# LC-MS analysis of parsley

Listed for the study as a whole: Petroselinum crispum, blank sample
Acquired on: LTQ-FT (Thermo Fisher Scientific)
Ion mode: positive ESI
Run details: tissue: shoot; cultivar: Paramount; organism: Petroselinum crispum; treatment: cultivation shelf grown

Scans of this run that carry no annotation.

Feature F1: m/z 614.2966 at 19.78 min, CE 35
top (>50%): [353.262,596.425]
high (15-50%): [394.868,406.467,503.994,552.366]
mid (4-15%): [322.758,354.928,443.839,480.040,597.481]

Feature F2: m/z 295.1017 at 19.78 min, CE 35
top (>50%): [205.210,214.114,228.077,248.961,259.093,277.029]
high (15-50%): [96.967,114.955,132.963,145.018,241.095]
mid (4-15%): [126.988,162.894,174.984,211.129,223.075,250.163,267.012]

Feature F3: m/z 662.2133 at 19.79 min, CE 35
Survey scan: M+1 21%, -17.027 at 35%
top (>50%): [287.134,304.975,478.961]
high (15-50%): [259.112,322.955,451.010,492.350,608.861]
mid (4-15%): [240.868,269.053,321.804,366.139,389.207,397.270,454.490,496.662,510.669,591.298]

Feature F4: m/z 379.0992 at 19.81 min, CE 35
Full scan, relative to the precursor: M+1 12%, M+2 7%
top (>50%): [247.171,275.993,316.317,333.080,360.233]
high (15-50%): [215.995,231.023,242.901,272.251,277.243,289.039,290.061,290.859,317.752,319.133,323.091,343.185,361.213]

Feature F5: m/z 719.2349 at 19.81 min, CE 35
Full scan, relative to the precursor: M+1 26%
top (>50%): [557.331,567.132,598.814]
high (15-50%): [379.198,541.412,585.110]
mid (4-15%): [465.441,572.169]

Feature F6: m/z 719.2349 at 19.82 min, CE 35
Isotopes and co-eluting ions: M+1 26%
top (>50%): [369.295,416.958,472.185,529.121,703.227]
high (15-50%): [312.861,586.143,651.411]

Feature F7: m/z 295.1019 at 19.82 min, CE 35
top (>50%): [205.097,214.146,228.084,258.961,277.043]
high (15-50%): [114.911,132.911,145.028,241.079,249.150,271.340]
mid (4-15%): [96.974,126.882,163.152,175.025,189.886,251.044,278.145]

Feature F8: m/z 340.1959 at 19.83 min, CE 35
top (>50%): [235.984]
high (15-50%): [132.066,145.067,162.982,316.913,322.223]
mid (4-15%): [189.869,213.150,226.778,277.815,293.957,296.180,331.043]
low (<4%): [182.110,260.981,272.227,299.034,310.194]

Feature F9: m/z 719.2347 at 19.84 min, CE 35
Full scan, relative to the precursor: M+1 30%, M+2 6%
top (>50%): [475.310,480.424,637.468]
high (15-50%): [354.993,379.457,439.009,502.224,556.599,583.122,585.108,586.965,615.198]

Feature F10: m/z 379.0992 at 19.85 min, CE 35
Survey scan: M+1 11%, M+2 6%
top (>50%): [336.098]
high (15-50%): [251.164,334.022]
mid (4-15%): [175.916,234.169,247.020,248.076,264.182,272.048,273.118,278.157,298.203,303.134,319.260,323.912,333.170,360.890,362.243]

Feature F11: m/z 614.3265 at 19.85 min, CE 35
top (>50%): [362.100,494.472,546.965,567.170,568.253,596.124]
high (15-50%): [209.040,289.963,369.274,431.997,468.033,500.177,515.469,551.369,566.509,612.653]
mid (4-15%): [511.612]

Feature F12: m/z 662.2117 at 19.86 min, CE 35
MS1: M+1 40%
top (>50%): [287.011,305.109,479.107]
high (15-50%): [222.775,241.209,259.022,269.206,322.780,333.115,415.215,432.976,450.530,513.524,626.902]
mid (4-15%): [251.129,334.854,492.397,608.747]

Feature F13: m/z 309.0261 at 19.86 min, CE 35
top (>50%): [263.102]
high (15-50%): [202.986,220.945,291.023]
mid (4-15%): [170.027,179.016,187.059,188.126,198.904,216.908,244.899,280.829,290.292]
low (<4%): [162.052,205.184,230.936,233.009,267.045]

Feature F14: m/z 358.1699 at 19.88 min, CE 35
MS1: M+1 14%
top (>50%): [294.973,340.666]
high (15-50%): [208.962,258.835,294.305]
mid (4-15%): [114.944,258.029,339.804]
low (<4%): [145.048,150.014,163.043,179.005,225.991,241.017,245.158,277.069,292.931,312.357]

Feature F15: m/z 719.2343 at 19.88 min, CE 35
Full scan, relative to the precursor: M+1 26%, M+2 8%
top (>50%): [497.060,540.170,585.121,587.483]
high (15-50%): [539.127,552.984,624.945]
mid (4-15%): [527.196,582.985]

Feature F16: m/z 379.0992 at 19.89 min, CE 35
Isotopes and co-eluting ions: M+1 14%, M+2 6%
top (>50%): [336.029]
high (15-50%): [333.869]
mid (4-15%): [231.142,234.180,243.264,247.031,251.085,277.898,290.166,299.080,324.027,352.272,361.271,362.158]
low (<4%): [302.084,308.151,344.021,350.677]

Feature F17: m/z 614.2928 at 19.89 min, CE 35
top (>50%): [300.882,398.161,443.222,444.209,480.228,508.187,568.173]
high (15-50%): [271.910,333.403,390.370,391.689,395.145,404.430,405.954,433.076,436.053,510.271]

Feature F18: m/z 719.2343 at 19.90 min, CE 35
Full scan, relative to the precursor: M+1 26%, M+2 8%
top (>50%): [623.340,653.416]
high (15-50%): [662.203,683.517,703.320]
mid (4-15%): [423.080,577.577,587.107,677.020,682.300]

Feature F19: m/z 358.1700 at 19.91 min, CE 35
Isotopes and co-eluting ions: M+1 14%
top (>50%): [294.955,340.683]
high (15-50%): [258.872,294.320]
mid (4-15%): [114.909,208.939,258.120,339.351]
low (<4%): [150.031,162.896,226.039,240.859,257.163,276.789,293.188,312.093,340.017]

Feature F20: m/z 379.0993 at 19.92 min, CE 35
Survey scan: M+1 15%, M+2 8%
top (>50%): [336.095]
high (15-50%): [361.109]
mid (4-15%): [182.818,247.047,251.071,277.223,288.111,290.109,293.999,317.165,319.171,323.948,330.945,333.279,343.092,351.047,362.174,365.731]

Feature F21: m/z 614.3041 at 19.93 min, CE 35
top (>50%): [457.029,480.285,481.815,497.464,510.094,533.996]
high (15-50%): [288.119,390.021,405.680,431.836,467.811,515.954,529.848,551.646,568.208,596.244]
mid (4-15%): [474.804,578.243]

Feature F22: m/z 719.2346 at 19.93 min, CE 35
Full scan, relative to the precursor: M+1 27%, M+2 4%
top (>50%): [512.960,632.889,653.392]
high (15-50%): [377.943,408.885,422.922,585.123,587.469,605.424,679.328]

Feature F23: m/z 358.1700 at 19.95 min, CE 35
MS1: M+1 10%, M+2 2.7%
top (>50%): [294.808]
high (15-50%): [258.876]
mid (4-15%): [114.987,208.880]
low (<4%): [150.028,162.876,178.914,226.088,240.934,257.303,258.114,276.943,292.950,338.381]

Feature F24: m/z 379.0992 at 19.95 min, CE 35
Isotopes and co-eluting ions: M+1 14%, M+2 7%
top (>50%): [363.022]
high (15-50%): [200.964,218.912,318.917,345.092]
mid (4-15%): [249.129,251.137,290.834,321.067,335.003,337.110]
low (<4%): [233.149,247.078,275.050,293.118,333.079,334.203,349.195]

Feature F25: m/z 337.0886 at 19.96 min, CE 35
top (>50%): [175.156,291.056,293.117,319.084]
high (15-50%): [157.169,217.274,233.125,270.715,277.018,292.199,301.014,305.281,318.224]
mid (4-15%): [200.923,234.850,246.733,263.230,307.151]

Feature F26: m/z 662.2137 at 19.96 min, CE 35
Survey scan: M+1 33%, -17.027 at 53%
top (>50%): [287.134,304.975,451.188,479.019]
high (15-50%): [258.997,269.224,323.105,340.997,389.381,414.951,468.997,491.789,626.645]
mid (4-15%): [223.051,339.409,362.053,590.991,629.891]

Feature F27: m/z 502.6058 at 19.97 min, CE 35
top (>50%): [293.902,368.105,398.051]
high (15-50%): [332.345,354.184,363.308,365.135,366.104,373.102,397.104,413.088,418.845,445.186,486.496]
mid (4-15%): [324.909,371.672,387.027,440.346]

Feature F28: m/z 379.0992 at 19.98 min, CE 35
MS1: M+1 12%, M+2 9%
top (>50%): [363.104]
high (15-50%): [201.010,219.014,247.038,291.037,319.013,335.096,345.090]
mid (4-15%): [202.255,248.955,251.048,264.705,276.186,324.031,337.042,340.075,362.223]
low (<4%): [263.039]

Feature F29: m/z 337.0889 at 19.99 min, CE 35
top (>50%): [175.225,291.116,318.982]
high (15-50%): [216.834,246.879,278.031,293.048]
mid (4-15%): [189.118,201.119,204.901,225.198,262.245,270.155,276.911,295.146,300.345,301.055,302.185]

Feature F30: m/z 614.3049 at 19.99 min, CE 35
top (>50%): [423.356,443.032,444.139,452.303,596.365]
high (15-50%): [397.490,405.286,451.051,512.598,570.732]
mid (4-15%): [479.150,552.616,577.910]

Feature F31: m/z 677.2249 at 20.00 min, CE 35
top (>50%): [494.058,530.222,532.840,630.846,659.301]
high (15-50%): [345.318,394.696,460.537,469.184,494.870,539.350,542.875,587.415,595.365,648.726]

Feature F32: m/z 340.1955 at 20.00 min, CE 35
top (>50%): [132.079,236.147]
high (15-50%): [162.977,213.106,250.115,259.184,295.718,317.091,322.044]
mid (4-15%): [145.007,145.905,209.046,294.189,296.348,298.963,303.698,312.250,331.266]

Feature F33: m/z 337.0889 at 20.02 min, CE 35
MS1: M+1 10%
top (>50%): [175.163,291.076,319.082]
high (15-50%): [201.103,217.253,233.225,247.041,249.202,263.197,276.974,293.222,299.922,301.031]
mid (4-15%): [173.964,189.134,265.090,275.045,316.922]

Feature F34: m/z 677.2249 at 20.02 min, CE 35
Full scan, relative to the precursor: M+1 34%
top (>50%): [667.876]
high (15-50%): [395.407,495.140,515.143,530.839,572.756,582.268,657.901]
mid (4-15%): [351.268,403.060,460.267,514.441,531.485,546.643,659.076]

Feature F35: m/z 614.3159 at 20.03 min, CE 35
top (>50%): [497.474,568.129,585.571]
high (15-50%): [367.979,390.230,396.375,402.044,422.152,426.153,449.938,453.342,501.790,523.964,529.683,541.149,565.075]
mid (4-15%): [596.649]

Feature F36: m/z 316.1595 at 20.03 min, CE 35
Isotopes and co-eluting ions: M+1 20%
top (>50%): [298.810]
high (15-50%): [136.922,228.196]
mid (4-15%): [136.099,154.057,200.039,203.154,212.151,272.288,286.240,307.316]
low (<4%): [96.877,117.127,176.978,254.018,277.219,280.847,293.067]

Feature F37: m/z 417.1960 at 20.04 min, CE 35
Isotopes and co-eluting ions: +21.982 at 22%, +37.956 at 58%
top (>50%): [371.195,381.134,387.395,399.081]
high (15-50%): [168.146,249.250,312.190,324.963,329.342,330.160,355.716,356.740,358.402,360.225,372.454,389.240,398.156]
mid (4-15%): [313.217]

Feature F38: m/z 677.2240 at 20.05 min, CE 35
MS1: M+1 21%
top (>50%): [314.673,343.372,353.070,472.019,515.136]
high (15-50%): [543.194,579.502,659.483]

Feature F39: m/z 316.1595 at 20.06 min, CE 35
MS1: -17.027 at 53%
top (>50%): [136.990,227.887,298.015,298.754]
high (15-50%): [220.050,274.827]
mid (4-15%): [171.104,210.048,212.120,235.739,244.004,270.018,271.899,285.950,306.043,307.229,307.925,310.760]

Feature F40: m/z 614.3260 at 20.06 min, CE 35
top (>50%): [348.386,436.272,452.047,494.260,553.864,595.580]
high (15-50%): [285.849,315.863,399.839,482.168,509.962,551.335,571.696,578.040]
mid (4-15%): [364.047,479.860]

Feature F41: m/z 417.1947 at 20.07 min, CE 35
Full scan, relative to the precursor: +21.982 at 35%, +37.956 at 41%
top (>50%): [169.999,237.052,354.012,371.209,398.955]
high (15-50%): [153.006,190.191,255.898,272.186,299.307,301.030,315.235,318.984,330.037,355.330,356.280,393.657,400.180]

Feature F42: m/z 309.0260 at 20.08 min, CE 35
top (>50%): [262.957]
high (15-50%): [203.016,220.927,291.098]
mid (4-15%): [178.958,186.981,188.044,198.999,216.914,245.005,280.817,290.286]
low (<4%): [160.996,162.038,170.050,227.003,231.033,233.043]

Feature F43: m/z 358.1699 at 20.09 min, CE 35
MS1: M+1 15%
top (>50%): [324.785,342.959]
high (15-50%): [342.352]
mid (4-15%): [127.077,180.020,197.994,259.114,288.967,294.261,297.110,306.801,323.988]
low (<4%): [162.885,258.163,271.026,276.337,277.074,350.933]

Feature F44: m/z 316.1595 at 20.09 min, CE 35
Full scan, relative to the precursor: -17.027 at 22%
top (>50%): [136.890,298.968]
high (15-50%): [228.000,270.107,298.286]
mid (4-15%): [118.987,154.137,177.078,178.127,270.790,307.120]
low (<4%): [187.021,213.948,255.184,271.895,274.971,286.317,301.265]

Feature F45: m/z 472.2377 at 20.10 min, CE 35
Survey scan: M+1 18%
top (>50%): [264.170,368.013,426.110]
high (15-50%): [424.996,454.157]
mid (4-15%): [269.973,280.068,293.167,302.188,322.917,323.907,337.355,338.183,339.286,360.150,380.154,381.999,440.298]

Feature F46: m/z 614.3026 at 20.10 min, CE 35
top (>50%): [444.255,546.088,590.942,596.079]
high (15-50%): [316.309,406.004,473.257,478.990,482.232]
mid (4-15%): [355.169,359.107,375.350,452.024,525.160,539.553,546.987,567.996,597.154]

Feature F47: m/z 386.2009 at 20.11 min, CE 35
top (>50%): [281.277,367.911]
high (15-50%): [282.213,314.322,324.074,340.193]
mid (4-15%): [178.219,189.080,285.846,295.125,295.987,309.949,323.230,326.189,342.237,354.138,355.856,369.162]

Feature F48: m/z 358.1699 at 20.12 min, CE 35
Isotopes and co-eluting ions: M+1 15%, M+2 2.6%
top (>50%): [324.892,342.881]
high (15-50%): [324.263]
mid (4-15%): [127.017,198.070,288.976,294.261,296.891,306.287,306.898,314.086]
low (<4%): [151.071,180.045,228.239,256.232,257.884,258.770,271.246]

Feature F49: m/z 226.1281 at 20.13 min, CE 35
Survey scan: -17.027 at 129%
top (>50%): [208.964]
high (15-50%): [208.179]
mid (4-15%): [162.932]
low (<4%): [180.060,209.925]

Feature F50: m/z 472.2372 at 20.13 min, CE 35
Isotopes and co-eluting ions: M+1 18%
top (>50%): [368.042,426.228]
high (15-50%): [264.079,294.831,338.137,340.320,454.226]
mid (4-15%): [278.980,301.848,322.919,345.102,380.091,395.235,399.399,410.144,423.976,425.042,436.211]

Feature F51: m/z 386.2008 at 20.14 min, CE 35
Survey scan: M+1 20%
top (>50%): [340.099,368.156]
high (15-50%): [250.764,295.033,314.317,356.902,368.970,371.265,378.653]
mid (4-15%): [117.967,257.804,259.072,271.139,303.348,309.135,324.330,326.306,327.279]

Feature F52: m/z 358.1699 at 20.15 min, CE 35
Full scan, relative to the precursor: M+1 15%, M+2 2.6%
top (>50%): [294.998,296.029,340.371,341.787]
high (15-50%): [259.856,341.093]
mid (4-15%): [208.918,210.018,258.987,269.011,294.187,312.903,323.150]
low (<4%): [115.990,226.236,257.319,278.224,298.981]

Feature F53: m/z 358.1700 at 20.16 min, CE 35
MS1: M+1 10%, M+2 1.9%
top (>50%): [324.950,342.931]
high (15-50%): [306.941,324.187,341.691]
mid (4-15%): [162.946,180.038,258.193,276.946,288.948,295.827,296.924]
low (<4%): [127.011,145.071,198.180,228.065,272.119,276.207]

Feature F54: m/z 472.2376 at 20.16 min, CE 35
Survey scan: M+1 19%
top (>50%): [368.017,426.098,454.047]
high (15-50%): [264.096,277.237,294.916,394.785,425.117]
mid (4-15%): [174.008,257.918,338.164,339.976,341.177,348.696,378.984,379.852,395.449,400.105]

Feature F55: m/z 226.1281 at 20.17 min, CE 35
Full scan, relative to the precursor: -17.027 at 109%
top (>50%): [208.869]
high (15-50%): [162.933,208.176]
mid (4-15%): [209.965]
low (<4%): [144.899,180.141]

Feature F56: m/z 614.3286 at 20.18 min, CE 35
top (>50%): [480.114,482.185,554.227,595.616,596.268]
high (15-50%): [273.740,277.186,331.283,358.129,388.184,392.076,421.987,452.108,547.137,550.039,570.901]
mid (4-15%): [506.101,542.026]

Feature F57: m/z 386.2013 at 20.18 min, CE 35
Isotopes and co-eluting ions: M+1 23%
top (>50%): [281.295,367.834]
high (15-50%): [223.854,280.179,282.119,295.192,326.078,340.249]
mid (4-15%): [120.069,254.157,258.094,265.964,296.186,304.936,323.156,329.136,358.126,366.002]

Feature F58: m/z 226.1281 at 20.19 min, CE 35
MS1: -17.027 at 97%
top (>50%): [208.240,208.891]
high (15-50%): [162.917]
mid (4-15%): [209.998]
low (<4%): [144.967,180.094,190.796]

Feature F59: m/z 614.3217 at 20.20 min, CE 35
top (>50%): [406.067,434.247,444.204,569.115,596.120]
high (15-50%): [361.436,379.947,390.976,396.087,419.289,425.100,427.474,431.102,479.803,482.219,517.255,526.087]
mid (4-15%): [360.396]

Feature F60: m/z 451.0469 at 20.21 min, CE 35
top (>50%): [353.132,391.082]
high (15-50%): [182.074,289.106,317.788,347.263,405.011,432.513,433.231]
mid (4-15%): [136.168,244.953,261.055,315.206,337.958,346.212,361.197,405.989,415.180]

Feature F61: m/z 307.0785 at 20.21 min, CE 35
top (>50%): [261.061,289.181]
high (15-50%): [201.066,247.163,288.324]
mid (4-15%): [130.124,131.133,186.185,189.148,190.196,204.094,208.961,217.151,218.931,240.880,243.065,245.075,271.015]

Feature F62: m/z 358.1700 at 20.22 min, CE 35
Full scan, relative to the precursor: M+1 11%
top (>50%): [294.957,295.992]
high (15-50%): [312.801]
mid (4-15%): [106.028,115.890,133.143,197.016,243.138,258.247,269.959,296.892,298.362,314.019,323.210,339.096]
low (<4%): [227.125,228.948,317.824]

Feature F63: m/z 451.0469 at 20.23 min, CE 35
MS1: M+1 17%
top (>50%): [391.172]
high (15-50%): [182.109,244.987,353.089,432.695,433.420]
mid (4-15%): [280.154,289.038,301.155,317.024,318.204,336.754,347.123,360.184,361.146,404.957]
low (<4%): [319.241,329.316]

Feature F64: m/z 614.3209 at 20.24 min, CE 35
top (>50%): [313.783,509.211,552.802,595.551]
high (15-50%): [209.022,291.188,364.400,388.140,406.249,452.122,476.360,568.991,596.284]
mid (4-15%): [290.198,359.927,442.003,480.462,578.176]

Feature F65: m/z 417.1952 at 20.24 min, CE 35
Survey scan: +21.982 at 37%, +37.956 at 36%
top (>50%): [398.752,400.040]
high (15-50%): [220.195,301.338,330.411,356.392,371.124]
mid (4-15%): [164.000,165.920,183.047,238.003,269.105,285.275,352.079,370.081,372.277,372.987,402.707]

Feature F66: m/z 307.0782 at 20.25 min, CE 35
top (>50%): [289.054]
high (15-50%): [260.984]
mid (4-15%): [177.168,186.091,200.958,218.061,219.037,242.962,247.058,270.930,290.157,298.003]
low (<4%): [160.049,189.088,204.186,205.104,243.933,279.194]

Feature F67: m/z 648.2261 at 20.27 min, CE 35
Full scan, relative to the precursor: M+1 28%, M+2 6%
top (>50%): [316.108,410.159,476.417,486.147,500.481,573.431,612.169,629.758]
high (15-50%): [231.979,302.360,324.984,339.166,393.995,479.077,499.283,513.453,543.750,547.240]

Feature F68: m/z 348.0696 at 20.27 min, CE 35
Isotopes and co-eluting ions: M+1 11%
top (>50%): [135.992]
mid (4-15%): [118.936]

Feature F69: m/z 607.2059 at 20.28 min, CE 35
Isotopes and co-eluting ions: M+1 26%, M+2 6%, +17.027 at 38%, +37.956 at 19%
top (>50%): [325.128,474.903,588.351]
high (15-50%): [285.016,334.174,342.960,346.151,373.056,384.964,392.440,404.391,408.456,456.495,460.368,531.558,547.546,589.310,598.241]

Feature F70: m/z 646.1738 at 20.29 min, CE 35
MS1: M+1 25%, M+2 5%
top (>50%): [308.102,323.106,455.267,628.236]
high (15-50%): [309.282,453.993,463.220,483.333,493.352,513.032,514.221,516.267,517.014,568.676,585.139,610.168,611.482,627.168]

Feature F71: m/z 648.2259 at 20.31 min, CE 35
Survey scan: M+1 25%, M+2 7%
top (>50%): [477.676,487.105,516.299,532.379,629.565]
high (15-50%): [199.087,240.033,248.048,323.190,325.125,386.267,455.053,483.991,499.361,502.320,557.958,605.766,611.594]

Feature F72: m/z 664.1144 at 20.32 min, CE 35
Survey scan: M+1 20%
top (>50%): [524.095,542.173]
mid (4-15%): [232.132]
low (<4%): [428.081]

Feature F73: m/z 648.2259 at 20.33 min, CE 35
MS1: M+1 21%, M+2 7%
top (>50%): [440.168,455.032,456.211]
high (15-50%): [302.160,409.187,413.272,419.342,439.162,486.255,495.244,511.180,527.363,546.323,574.974,603.341,629.488,630.535,631.389]

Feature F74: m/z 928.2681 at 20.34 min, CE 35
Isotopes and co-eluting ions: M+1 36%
top (>50%): [318.970,659.868,909.422]
high (15-50%): [308.242,562.248,682.891]
